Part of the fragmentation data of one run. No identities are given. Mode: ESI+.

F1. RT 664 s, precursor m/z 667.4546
174.072,2.2
313.199,2.1
380.246,4.3
389.251,2.4
409.260,2.0
438.296,4.4
447.290,3.6
467.314,2.1
525.357,2.2
563.380,3.1
621.420,3.9
622.437,2.0
641.941,2.0
667.456,100.0

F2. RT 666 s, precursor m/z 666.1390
157.104,47.9
175.133,80.4
186.124,48.2
313.200,58.3
389.253,55.1
409.267,55.1
409.773,46.7
429.287,47.6
438.289,60.4
447.298,100.0
467.310,61.3
496.325,46.7
525.359,78.0
563.381,44.7

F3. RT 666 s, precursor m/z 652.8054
108.087,10.4
115.079,6.9
117.092,8.8
157.122,5.5
166.127,6.0
175.134,9.9
233.171,4.9
313.197,5.6
337.107,100.0
338.113,16.5
505.338,6.1
621.425,4.9
649.124,4.6
649.456,7.5

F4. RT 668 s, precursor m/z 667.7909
117.093,2.4
313.201,2.5
351.225,2.4
380.250,2.8
389.255,2.4
409.268,2.6
438.291,4.9
447.297,2.4
467.311,3.9
496.332,2.6
505.341,2.6
563.378,2.9
621.424,2.7
667.793,100.0

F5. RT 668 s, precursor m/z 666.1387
117.093,48.3
157.108,31.1
186.124,49.4
232.112,35.1
380.248,59.7
389.256,41.2
409.264,68.1
438.290,64.5
447.293,100.0
467.306,44.8
467.814,47.9
496.341,51.9
505.337,77.3
621.423,67.6

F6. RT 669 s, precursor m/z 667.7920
175.134,2.6
186.125,2.2
380.248,3.0
389.250,3.8
409.266,4.3
438.287,2.5
447.295,3.7
467.322,1.6
496.335,2.6
505.332,3.1
563.379,2.6
583.395,1.8
621.421,2.7
667.792,100.0

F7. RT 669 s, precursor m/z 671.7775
286.886,4.5
288.879,3.7
667.792,15.9
668.127,100.0
668.461,73.4
668.793,38.4
669.129,11.9
669.422,4.2

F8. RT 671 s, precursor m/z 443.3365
179.070,5.8
443.338,100.0

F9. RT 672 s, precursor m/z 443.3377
333.103,4.5
441.322,5.9
443.338,100.0

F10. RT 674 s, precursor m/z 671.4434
268.874,3.0
286.886,3.4
667.458,6.8
667.793,78.1
668.127,100.0
668.462,72.0
668.795,22.1
669.120,6.3

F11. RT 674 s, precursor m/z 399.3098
115.965,9.1
149.988,5.5
352.681,15.9
399.309,100.0

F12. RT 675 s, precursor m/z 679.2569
117.090,5.0
270.870,6.1
288.879,9.4
337.107,37.6
338.118,8.8
365.139,100.0
366.141,22.3
367.143,5.4
676.783,6.4
677.121,7.2
677.407,8.3

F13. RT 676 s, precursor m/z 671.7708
249.069,4.7
250.861,4.9
286.885,6.5
288.878,4.6
667.452,5.2
667.793,23.8
668.128,100.0
668.460,77.3
668.730,4.2
668.792,52.2
669.129,8.8
669.467,5.9
669.935,6.1

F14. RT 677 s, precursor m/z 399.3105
115.965,5.6
116.973,13.6
133.973,6.7
352.678,11.8
353.179,7.6
399.311,100.0

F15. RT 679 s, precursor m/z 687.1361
117.092,4.7
337.105,8.6
351.727,3.8
409.764,3.9
438.292,8.3
447.303,7.6
496.842,4.9
505.344,4.2
563.380,4.2
621.417,5.7
679.466,4.9
680.465,4.8
685.441,4.0
687.140,100.0

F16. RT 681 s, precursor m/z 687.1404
117.093,4.3
175.135,5.0
380.245,6.8
389.257,3.4
438.287,7.9
438.796,4.2
447.294,4.1
467.314,5.3
496.332,4.6
505.338,4.7
554.376,3.7
563.375,3.7
679.481,4.0
687.139,100.0

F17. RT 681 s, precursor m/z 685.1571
186.124,74.7
351.224,81.4
380.744,59.5
389.253,100.0
438.292,73.8
438.784,55.3
447.293,97.1
467.312,97.1
496.335,56.1
505.335,79.7
554.376,56.5
563.381,67.9
621.421,56.5
679.463,88.6

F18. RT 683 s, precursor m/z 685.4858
117.092,38.2
313.203,40.5
337.105,47.3
371.243,38.6
389.254,53.2
409.270,84.8
438.290,100.0
447.302,58.4
467.313,49.5
505.330,50.7
525.350,36.1
525.860,35.4
563.383,67.3
679.461,55.0

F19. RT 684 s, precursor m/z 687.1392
380.244,4.7
380.749,2.8
389.256,4.5
409.270,6.2
438.290,5.4
438.792,2.8
447.300,5.9
467.313,4.5
496.334,4.9
505.338,4.2
563.374,4.0
621.432,3.8
679.470,3.9
687.138,100.0

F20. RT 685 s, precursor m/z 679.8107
117.091,10.5
337.107,39.3
365.139,100.0
366.141,18.7
380.250,10.7
389.252,12.1
409.268,11.7
438.291,17.8
447.296,17.7
467.313,15.1
467.811,10.8
496.332,12.0
505.336,12.4
563.377,9.7

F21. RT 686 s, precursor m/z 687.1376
380.248,4.1
389.253,3.2
409.268,5.7
409.772,3.2
438.289,3.6
447.291,3.1
467.309,3.1
467.813,3.0
496.334,3.6
505.335,3.8
525.353,3.3
563.379,3.6
679.465,4.2
687.139,100.0

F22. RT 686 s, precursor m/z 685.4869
380.248,56.7
389.249,68.6
409.265,76.9
409.766,54.3
438.290,74.0
438.790,63.6
447.295,96.1
467.311,81.8
496.333,83.5
505.337,89.8
525.356,79.4
563.379,100.0
621.426,100.0
679.466,73.6

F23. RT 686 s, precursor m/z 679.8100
117.091,14.1
337.108,52.7
351.228,14.6
365.137,100.0
366.142,22.7
380.245,18.3
389.252,19.1
409.269,30.6
438.292,20.8
467.307,14.8
496.333,15.7
525.856,14.1
554.378,16.6
677.412,17.8

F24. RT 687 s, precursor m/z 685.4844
351.230,47.2
380.246,54.3
380.747,48.5
389.253,92.6
409.269,96.2
438.289,91.3
447.295,100.0
467.309,78.7
467.815,50.6
496.332,70.9
505.341,73.4
525.355,63.0
621.424,72.5
679.468,77.9

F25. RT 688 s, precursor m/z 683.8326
313.200,39.0
351.228,53.2
380.245,59.6
380.749,48.9
389.256,45.8
409.269,72.1
438.287,63.6
447.296,100.0
467.309,53.1
496.836,45.4
525.353,70.4
563.379,59.5
621.423,49.6
679.468,47.4

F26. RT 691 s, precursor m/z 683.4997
366.142,44.5
380.248,77.0
389.252,62.4
409.266,78.1
438.288,100.0
438.792,41.8
447.295,73.6
467.811,44.1
496.337,46.8
505.336,50.7
525.353,48.8
563.373,40.9
621.421,64.1
679.463,63.4

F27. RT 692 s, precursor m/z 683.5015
365.137,58.1
366.144,82.6
380.250,56.7
409.270,100.0
409.768,69.1
438.290,92.1
447.297,91.6
467.311,65.3
496.331,77.7
505.336,78.7
525.853,53.4
554.371,64.1
621.420,55.1
679.463,72.6

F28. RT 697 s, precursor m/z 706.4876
365.138,79.7
366.143,14.4
389.255,5.2
438.287,8.0
467.816,6.0
621.420,4.7
706.482,100.0

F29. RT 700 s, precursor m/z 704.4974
186.123,16.4
313.202,21.0
365.136,100.0
409.268,20.1
438.289,26.1
438.792,16.7
447.299,20.1
467.300,17.5
505.334,17.7
525.351,16.0
554.373,20.1
563.386,23.6
621.421,25.1
679.466,28.7

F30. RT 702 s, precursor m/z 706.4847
365.138,16.4
380.243,4.1
389.250,3.0
409.269,5.3
409.769,3.3
438.291,4.9
438.791,5.7
447.295,4.5
467.312,5.4
505.333,3.3
525.353,2.7
554.370,2.9
621.421,3.4
706.484,100.0

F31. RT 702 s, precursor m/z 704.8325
365.137,100.0
366.143,19.4
380.247,27.1
389.251,22.6
409.271,20.4
438.291,25.9
447.296,25.5
467.308,27.8
496.829,21.0
505.332,18.6
525.357,17.1
563.384,20.0
621.420,21.4
679.462,28.4

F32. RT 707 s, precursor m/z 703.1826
365.137,84.9
380.243,61.2
389.249,64.3
409.264,83.9
438.288,100.0
447.293,75.2
467.310,92.3
467.815,64.9
496.331,55.1
496.827,57.9
505.336,43.7
563.373,74.9
621.415,43.2
679.464,60.6

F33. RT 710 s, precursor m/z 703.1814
365.137,100.0
380.245,62.5
380.752,41.0
409.269,75.2
409.772,44.8
438.288,98.1
438.789,46.3
447.297,95.5
467.310,84.6
496.332,80.1
496.835,41.9
525.353,42.2
621.422,53.6
679.462,72.3

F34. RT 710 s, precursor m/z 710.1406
365.137,17.9
366.143,4.3
706.157,7.6
706.487,88.1
706.821,100.0
707.154,52.4
707.486,18.3
707.822,6.1

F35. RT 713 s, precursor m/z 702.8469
117.092,38.7
365.135,92.5
380.247,65.3
380.749,44.7
409.268,100.0
438.290,81.2
438.791,68.5
447.289,48.8
467.308,85.4
467.811,53.5
496.336,62.9
505.336,52.8
525.353,72.3
679.464,65.1

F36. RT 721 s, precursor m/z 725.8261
117.093,4.0
380.240,4.1
389.247,4.6
409.270,5.2
438.289,5.8
467.316,4.4
496.328,4.7
554.367,4.4
725.830,100.0

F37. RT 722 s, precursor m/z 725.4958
351.226,4.0
380.246,4.9
467.310,4.5
563.375,4.0
725.497,100.0

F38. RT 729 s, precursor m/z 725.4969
117.089,1.2
140.072,1.9
351.227,1.4
380.246,1.6
409.269,1.9
438.291,1.5
447.294,1.6
467.315,1.6
503.326,1.3
583.392,1.4
706.481,2.2
706.827,1.2
720.576,1.4
725.496,100.0

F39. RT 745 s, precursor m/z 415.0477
105.034,27.2
149.060,100.0
150.064,7.9
150.984,14.9
168.993,3.7
176.997,3.3
195.009,10.9
212.983,14.7
230.995,6.7
238.999,13.9
257.011,3.3
265.014,4.1
283.026,26.1
284.027,4.1

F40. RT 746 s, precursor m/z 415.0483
105.034,26.3
106.039,3.8
149.060,100.0
150.062,8.0
150.984,12.1
168.996,5.6
177.001,3.4
194.973,4.8
195.010,8.6
212.985,16.5
230.997,5.8
239.000,17.9
265.015,5.9
283.027,25.9

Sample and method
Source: Homo sapiens
Instrument: maXis
Preparation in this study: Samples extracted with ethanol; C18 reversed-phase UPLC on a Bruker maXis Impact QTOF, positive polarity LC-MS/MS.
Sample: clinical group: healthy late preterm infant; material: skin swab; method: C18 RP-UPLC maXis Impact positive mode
